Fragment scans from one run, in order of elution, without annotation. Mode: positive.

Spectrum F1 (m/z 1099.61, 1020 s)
strong (>30%): 971.4225 1054.4305 1055.4342
medium (5-30%): 766.9377 853.2780 925.4517 927.3440 953.5439 966.3865 970.4738 972.4011 978.3092 979.5873 1037.1119 1053.6578 1080.1809 1081.0929
weak (<5%): 543.0156 778.8935 780.3419 855.2806 869.2029 969.1168 999.0959 1036.3066 1069.5081 1070.4092 1071.3186

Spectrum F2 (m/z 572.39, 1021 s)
strong (>30%): 434.1032 449.9778 461.7468 505.8170 550.0576 550.8097 555.6360 557.2330 558.2335 562.6570 563.5530
medium (5-30%): 298.7123 319.2613 330.2241 385.1898 415.3571 462.8874 499.1668 510.6857 520.1451 531.9761 533.6621 536.1542 540.3194 549.2306 553.0607 553.6718 559.1539

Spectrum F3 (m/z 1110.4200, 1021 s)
strong (>30%): 1066.3433
medium (5-30%): 765.1090 866.1224 967.3000 978.2860 1048.4032 1065.4465 1082.4703 1091.5437 1092.4456
weak (<5%): 865.3124 965.3381 1011.4677 1022.5017 1038.4139 1047.6653

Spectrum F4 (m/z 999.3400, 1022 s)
strong (>30%): 452.0968 511.0530 632.4215 641.9239 679.5010 763.0743 767.4670 967.5526 980.5483
medium (5-30%): 349.0630 368.8828 435.2119 473.8799 507.3740 613.3937 668.3397 678.0562 740.8547 810.3558 812.7087 820.2488 852.9183 872.7921 899.4884 914.3154 939.8445 962.6232 981.2589

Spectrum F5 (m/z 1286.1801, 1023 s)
strong (>30%): 537.9562 734.9047 741.4548 759.6654 826.9082 1008.4473 1023.4130 1098.1876 1107.5452 1141.5437 1151.5260 1155.6700 1205.5873 1240.4580 1241.6094
medium (5-30%): 525.0271 670.0839 833.4531 911.8949 923.5745 1134.3732 1139.3931 1142.2538 1143.9862 1158.7126 1186.4084 1242.3514 1258.0322

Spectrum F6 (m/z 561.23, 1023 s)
strong (>30%): 241.0472 244.1681 313.0381 336.2312 363.2911 399.0498 403.3090 414.0770 429.4581 433.0985 461.2676 462.2139 463.1734 484.9225 503.4471 517.6227 543.3983 545.8175 546.7822 552.1985 553.2101
medium (5-30%): 169.9227 446.4900 505.2635 510.0641 530.9733 550.3998 551.5469

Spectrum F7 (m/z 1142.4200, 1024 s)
strong (>30%): 1097.4037 1098.3539
medium (5-30%): 897.2032 1010.3550 1069.4539 1070.3231 1096.5627 1108.3549 1113.7001 1114.3967 1123.3203 1124.2770
weak (<5%): 899.2887 966.3334 981.4189 999.2122 1043.1996 1064.2809 1080.2399

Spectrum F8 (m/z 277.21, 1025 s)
strong (>30%): 130.0805 206.0191 231.2007 248.8799 261.8318
medium (5-30%): 121.0320 132.8239 144.9327 159.0038 179.1036 181.1900 221.2533

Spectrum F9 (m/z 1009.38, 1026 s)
strong (>30%): 507.2502 525.1791 622.1701 634.3928 640.3505 991.4684
medium (5-30%): 483.3423 506.5059 633.6805 650.4053 674.9894 691.3300 719.0117 781.9445 782.6484 792.2589 879.8419 895.4906 923.2859 990.7683
weak (<5%): 489.5377 649.6305 719.7081 764.2057 948.7682

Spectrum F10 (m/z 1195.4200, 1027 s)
strong (>30%): 1068.6071 1151.5658
medium (5-30%): 691.1420 877.8707 878.6714 950.5085 966.2781 1024.2874 1036.5298 1067.8929 1150.7368 1177.4719
weak (<5%): 527.1807 564.2480 750.3329 877.0734 1050.0714 1176.8079

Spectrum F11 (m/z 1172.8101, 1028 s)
strong (>30%): 1111.4467 1127.8817 1128.5842
medium (5-30%): 511.4242 544.2098 604.0024 641.2167 643.7135 740.6207 750.2646 751.4036 911.6132 966.9019 978.9728 1075.0106 1098.8783 1100.1895 1101.5175 1109.0938 1110.0554 1114.5745 1125.3252 1129.7042 1134.0206 1139.7053 1144.2798 1145.2780 1155.6448

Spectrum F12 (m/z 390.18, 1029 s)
strong (>30%): 160.0768 269.6978 319.7350
medium (5-30%): 113.8780 179.8060 226.0123 271.1275 272.8868 331.9500 362.1869 368.9908 374.1895 383.7382
weak (<5%): 140.1866 371.0528

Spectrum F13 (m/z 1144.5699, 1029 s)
strong (>30%): 1099.3990
medium (5-30%): 1011.3574 1098.4690 1100.4026 1109.4087 1114.7083 1115.4918 1116.4237 1125.3696 1126.4701
weak (<5%): 898.2762 998.3358 1010.5077 1065.3577 1071.4381 1080.9978 1096.9711

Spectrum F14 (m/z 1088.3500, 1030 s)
strong (>30%): 680.2897 684.3141 689.1000 843.6005 845.4073 917.9840 949.1893 955.3319 971.3224 989.1986 1024.9027 1059.3895
medium (5-30%): 500.3012 586.1797 753.6355 783.0713 807.0201 810.7150 870.3060 898.9808 940.8153 945.5370 1026.1149 1043.4454 1044.6555 1053.7787 1060.4615 1069.2654

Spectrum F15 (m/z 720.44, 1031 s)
strong (>30%): 586.5536 691.3696
medium (5-30%): 313.3758 481.3969 494.0487 519.8715 531.8933 533.6987 547.6675 554.1877 557.5443 569.7325 587.5766 605.1885 631.9188 633.7366 635.5369 638.0979 645.5687 648.2892 655.1008 676.3457 677.3120 682.5934 684.8862 702.1364 702.7994
weak (<5%): 590.8809

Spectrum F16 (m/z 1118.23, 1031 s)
strong (>30%): 1072.7958 1073.4877 1089.3636
medium (5-30%): 516.2078 664.4287 752.2573 756.9487 762.1421 778.1470 803.7915 824.5911 830.2330 844.3976 887.0092 889.2701 973.0725 975.5753 977.4069 989.9852 997.5997 1011.4114 1014.6189 1029.5234 1045.2740 1053.6213 1071.5250 1074.4198 1099.5504

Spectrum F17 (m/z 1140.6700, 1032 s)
strong (>30%): 1095.2946 1096.3212
medium (5-30%): 997.1692 998.3169 1008.2999 1078.4867 1106.1630 1112.3046 1121.1600 1122.3489
weak (<5%): 894.6437 895.5214 1013.4619 1033.2864 1068.6211 1077.2690

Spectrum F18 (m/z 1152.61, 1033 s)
strong (>30%): 1009.7377 1010.5154
medium (5-30%): 648.1940 649.2792 906.3580 964.4697 1011.4990
weak (<5%): 507.2433 1133.4264

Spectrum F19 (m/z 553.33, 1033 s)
strong (>30%): 517.4875 534.6810 535.3824
medium (5-30%): 171.1062 197.2076 199.1916 209.1252 262.8818 289.2846 299.2267 318.9934 320.9722 335.3904 336.9406 381.1075 394.8837 397.1293 408.9985 411.4236 423.3806 447.0103 460.9672 478.9401 482.9968 483.7473 499.4496 516.6042 524.7941

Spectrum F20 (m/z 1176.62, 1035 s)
strong (>30%): 1132.3680 1148.2764
medium (5-30%): 931.2289 1044.3373 1104.3571 1130.4895 1131.5067 1142.2245 1147.3645 1157.3341 1158.2998
weak (<5%): 933.0867 1043.0184 1103.6221

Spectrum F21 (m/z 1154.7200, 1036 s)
strong (>30%): 1012.3605
medium (5-30%): 1010.6548 1011.3782 1013.4122
weak (<5%): 650.4921 908.4565 966.4583 994.3170 1135.4209

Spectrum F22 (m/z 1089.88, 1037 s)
strong (>30%): 846.0494 1060.0940 1061.1422 1071.1956
medium (5-30%): 436.1895 462.0002 627.3060 641.3030 683.9869 699.1728 785.1705 813.1146 844.9977 846.8596 858.5386 859.1945 860.5723 941.0681 956.1414 958.4679 961.4718 970.9153 975.0238 976.9337 1025.8092 1036.3540 1053.0432 1070.1334

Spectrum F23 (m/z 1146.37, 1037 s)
strong (>30%): 1101.3271
medium (5-30%): 1013.2936 1100.4187 1102.4899 1111.4823 1116.6243 1117.3616 1127.3617
weak (<5%): 899.4828 968.3177 969.4268 1012.2852 1073.3052 1083.2938 1099.4790 1118.3153 1126.3920

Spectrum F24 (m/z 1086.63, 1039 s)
strong (>30%): 842.5782 956.2766 985.5930 1040.9377 1051.0477 1057.1508 1058.2789 1068.2827
medium (5-30%): 667.7958 711.9411 752.4131 820.4822 845.4958 881.4235 885.2673 899.8595 926.9429 940.0275 943.4056 951.2006 954.3326 966.1707 986.6719 987.6619 999.0532 1041.6952 1052.9780 1067.1451

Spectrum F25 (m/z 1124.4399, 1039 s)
strong (>30%): 1078.6669 1079.3381 1080.3489
medium (5-30%): 878.1633 879.9236 880.5626 979.5804 980.4290 991.2078 992.5189 1006.5294 1061.3433 1061.9813 1094.7627 1095.4915 1096.4275 1105.1949 1105.8573 1106.5497
weak (<5%): 878.9933 963.1189 978.6571 989.7776 1005.5162 1023.6207 1024.4043 1077.5817 1088.9979

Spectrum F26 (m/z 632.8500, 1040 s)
strong (>30%): 368.8052 449.7336 488.7590 499.2067 604.7538
medium (5-30%): 243.2959 329.9138 346.8877 453.0278 459.3106 461.8752 477.0168 518.4181 537.1002 565.2079 567.7041 570.1802 587.4946 592.8295 594.5669 596.2301 599.8816 603.1993 605.4358 609.7231 614.1100 615.3778 622.9475

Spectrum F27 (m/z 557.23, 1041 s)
strong (>30%): 534.3942
medium (5-30%): 217.0294 436.9642 441.4787 442.7409 463.3401 496.2023 525.0731 535.3725 538.6516 539.4407 542.2863 547.1289 547.8881
weak (<5%): 184.1923 244.0624 245.1956 335.0755 445.7531 471.8525 483.1679 484.6747 506.3502 521.0969 528.3824 529.4394 541.0676

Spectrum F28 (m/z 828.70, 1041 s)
strong (>30%): 463.2072 491.0916 517.2821 518.0898 519.0134 736.0728
medium (5-30%): 464.1636 489.0746 490.1584 492.1711 503.1497 516.4471 520.0524 546.1105 547.2164 564.8795 590.1445 591.2834 592.1493 593.2556 707.0748 707.9180 708.9767 735.4133 737.2339
weak (<5%): 566.1978 634.7487 700.1028

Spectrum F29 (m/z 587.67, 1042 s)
strong (>30%): 516.3889 547.0746
medium (5-30%): 244.0311 418.1639 449.4696 515.7124 517.2795 518.0010 519.3794 522.9791 525.4537 527.0167 528.4138 529.1724 546.4666 548.2007 565.9814 569.1971 573.2263 578.8274
weak (<5%): 361.0955 392.3878 461.5666 530.1080 550.0826 555.2258 564.6024 577.6252

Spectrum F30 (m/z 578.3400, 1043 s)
strong (>30%): 512.0431 512.6765 513.5660
medium (5-30%): 244.1177 370.1671 431.2009 432.0638 461.8207 462.9427 498.3586 532.1159 568.3785
weak (<5%): 342.1472 368.9180 429.0145 432.9806 434.1264 499.1517 505.1794 518.0066 520.5449 546.7939 555.6094 559.2177 569.5461

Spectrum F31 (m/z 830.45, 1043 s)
strong (>30%): 464.2083 465.1972 491.1324 492.1630 493.1077 518.4120 519.2206 520.4093 521.2146 547.7021 591.9877 736.9602 737.9403
medium (5-30%): 463.2260 466.4014 533.3195 535.8387 539.2612 546.4927 590.6163 593.1661 594.0991 692.8347 698.1301 709.7994 736.2622 756.2118 794.2805

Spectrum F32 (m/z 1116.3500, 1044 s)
strong (>30%): 1071.3604
medium (5-30%): 770.1967 972.0160 983.4037 1024.9551 1043.5652 1069.2656 1070.4304 1072.3998 1081.1895 1082.2987 1086.7277 1087.4009 1088.2780 1097.2141 1098.0302
weak (<5%): 928.6320 939.4423 970.1010 972.6277 982.6927 988.0876 989.0664 998.4541 999.5906 1016.3375 1025.9252 1053.4131

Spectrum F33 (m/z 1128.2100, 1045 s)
strong (>30%): 1084.3583
medium (5-30%): 1050.3085 1056.2905 1066.4000 1082.8134 1083.4147 1094.4045 1099.5653 1100.3779 1109.1542 1110.3450
weak (<5%): 985.0770 995.8009 996.5177

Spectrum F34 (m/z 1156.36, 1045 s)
strong (>30%): 1013.4620 1111.9248 1112.5452
medium (5-30%): 644.9652 777.2638 910.8175 911.5259 912.1931 913.0320 979.5385 995.3049 1009.4885 1010.5765 1012.3708 1022.4720 1023.5804 1024.2472 1053.0750 1094.1813 1097.3011 1127.6803 1128.4310 1137.3898 1138.2350
weak (<5%): 664.3729 1014.5166 1038.1661 1064.3376

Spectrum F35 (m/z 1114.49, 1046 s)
strong (>30%): 1069.3794
medium (5-30%): 981.3052 1051.2405 1068.5265 1070.4608 1085.2474 1095.4286
weak (<5%): 868.0087 980.3088 1041.2991 1094.8079 1096.4840

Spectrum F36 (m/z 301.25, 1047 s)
strong (>30%): 237.0493 255.0894 265.1739 283.0718
medium (5-30%): 117.0126 118.9884 143.0786 145.0175 159.1654 169.1272 171.1164 173.0981 181.0977 185.0836 187.0533 195.1701 199.0214 201.1726 207.1337 209.2616 213.0848 219.1061 221.1421 223.1061 227.0650 239.2428 241.2468 259.1024

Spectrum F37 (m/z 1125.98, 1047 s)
strong (>30%): 1080.3136 1081.3157 1082.3906 1107.3021 1108.2350
medium (5-30%): 646.9453 878.9753 880.5195 881.3783 882.0499 936.3087 981.1466 992.3167 993.4133 998.1396 1007.2272 1010.8335 1039.9636 1054.5499 1062.2628 1063.2648 1078.9384 1095.9727 1096.9243 1098.1161 1105.7681 1106.3909 1108.9604

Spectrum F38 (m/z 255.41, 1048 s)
strong (>30%): 149.0607 204.9843
medium (5-30%): 80.9629 95.1024 109.0691 123.0263 135.0356 159.0469 199.1516 204.1077 237.2090
weak (<5%): 104.9202 160.9275 202.9367

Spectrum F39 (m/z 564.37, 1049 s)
strong (>30%): 542.2248
medium (5-30%): 500.3347 505.3586 532.8988 541.4449 554.6588 555.3521
weak (<5%): 462.9423 468.0007 491.3247 520.3268 527.6496 529.0590 533.6661 540.5305 545.4143

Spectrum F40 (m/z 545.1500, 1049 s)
strong (>30%): 461.9561
medium (5-30%): 244.0542 405.0396 444.0744 461.1917 530.3978
weak (<5%): 314.1591 448.0756 487.8264

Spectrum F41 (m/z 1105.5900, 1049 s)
strong (>30%): 600.1541 645.3459 753.3442 784.6029 795.3307 796.5997 814.8297 852.0828 859.4336 860.1598 861.1215 957.3950 1059.9473 1086.0084
medium (5-30%): 350.8547 611.5167 727.8556 843.2025 862.5726 901.3033 985.4813 987.7781 1005.4266 1027.9813 1061.7440 1068.8965 1072.5067 1078.1174

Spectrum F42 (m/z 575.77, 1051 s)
strong (>30%): 511.1170
medium (5-30%): 369.0389 497.1175 512.4046

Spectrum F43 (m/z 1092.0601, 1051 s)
strong (>30%): 847.1749 848.1715 1009.0354 1073.3773
medium (5-30%): 541.2290 621.3182 642.2976 644.1027 687.0883 728.3037 730.8825 791.2929 827.8330 830.6937 833.0067 846.2837 911.1438 949.1312 964.2380 964.9885 975.3468 978.0906 991.9348 1009.6941 1031.3309 1058.4211 1062.1696 1072.4332

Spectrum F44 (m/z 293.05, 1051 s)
strong (>30%): 140.9949 265.1072 275.0518
medium (5-30%): 108.0690 120.1500 149.1152 177.2167 199.1728 218.1883 223.2692 229.2021 246.9980 250.3087 256.9019 263.9554
weak (<5%): 121.1111 191.2402

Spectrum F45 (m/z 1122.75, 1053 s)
strong (>30%): 878.0370 1078.3339
medium (5-30%): 777.1144 877.0265 879.1171 979.4122 988.7090 990.4135 995.1189 1050.3203 1077.5741 1079.3173 1094.4883 1102.5126 1104.1305
weak (<5%): 532.1342 559.1310 726.2721 751.3325 875.3092 891.0890 989.7023 1023.4840 1051.6818 1060.8883 1085.9973 1087.4846 1104.8312

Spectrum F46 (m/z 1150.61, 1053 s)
strong (>30%): 1009.4950
medium (5-30%): 648.3279 905.2688 949.5220 1008.8375

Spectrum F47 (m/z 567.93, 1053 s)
strong (>30%): 461.8595 557.1877
medium (5-30%): 244.0079 387.0296 436.4464 443.6803 444.3802 463.0989 464.3867 507.6054 508.2572 511.2669 524.0424 535.3456 546.0248 550.1249
weak (<5%): 267.1498 330.1643 336.9962 383.8360 427.9128 434.2425 488.1259 504.4895 518.4865 523.3193 531.8984 540.3272

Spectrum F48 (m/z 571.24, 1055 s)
strong (>30%): 462.1382 540.2966 547.4771 548.5012 549.6039 556.5421 561.6998
medium (5-30%): 244.0205 446.7100 447.6817 448.9846 461.3574 463.1661 475.2065 513.5561 517.8473 520.0099 523.2764 529.3423 532.1364 535.7709 540.9541 552.4010 553.2956 554.4702 557.4672 561.0622 562.7315

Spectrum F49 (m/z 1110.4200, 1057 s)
strong (>30%): 1065.6132 1066.4076
medium (5-30%): 765.1069 967.2410 978.3774 1048.3743 1082.3083 1092.2828
weak (<5%): 865.2169 923.2742 1038.2776 1091.3777

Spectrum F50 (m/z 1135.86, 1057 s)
strong (>30%): 595.1226 631.0412 760.7997 873.3077 877.1400 891.1244 990.0939 991.4296 1016.6770 1022.5051 1090.1476 1090.8705 1117.3473
medium (5-30%): 514.2007 560.5773 596.7838 644.6992 869.5787 993.9973 995.2114 995.9683 1001.8053 1015.8119 1075.2665 1092.1879 1094.3199 1101.4449 1116.5685

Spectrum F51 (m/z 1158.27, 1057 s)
strong (>30%): 1113.1758 1114.2880
medium (5-30%): 913.5494 1011.6572 1025.3503 1026.2968 1095.4014 1096.3529 1112.0345 1129.5377 1130.4882 1139.0795 1140.2710
weak (<5%): 779.2390 912.6938 981.4441 1013.1394 1057.3092 1086.3221

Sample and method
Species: Okeania lorea
Mass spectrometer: LTQ Advantage Max spectrometer
Study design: Cyanobacterial samples identified as Okeania lorea were analysed by LC-MS/MS for GNPS molecular networking.
Method: LTQ Advantage Max
Dataset: Cyanobacteria, Okeania lorea
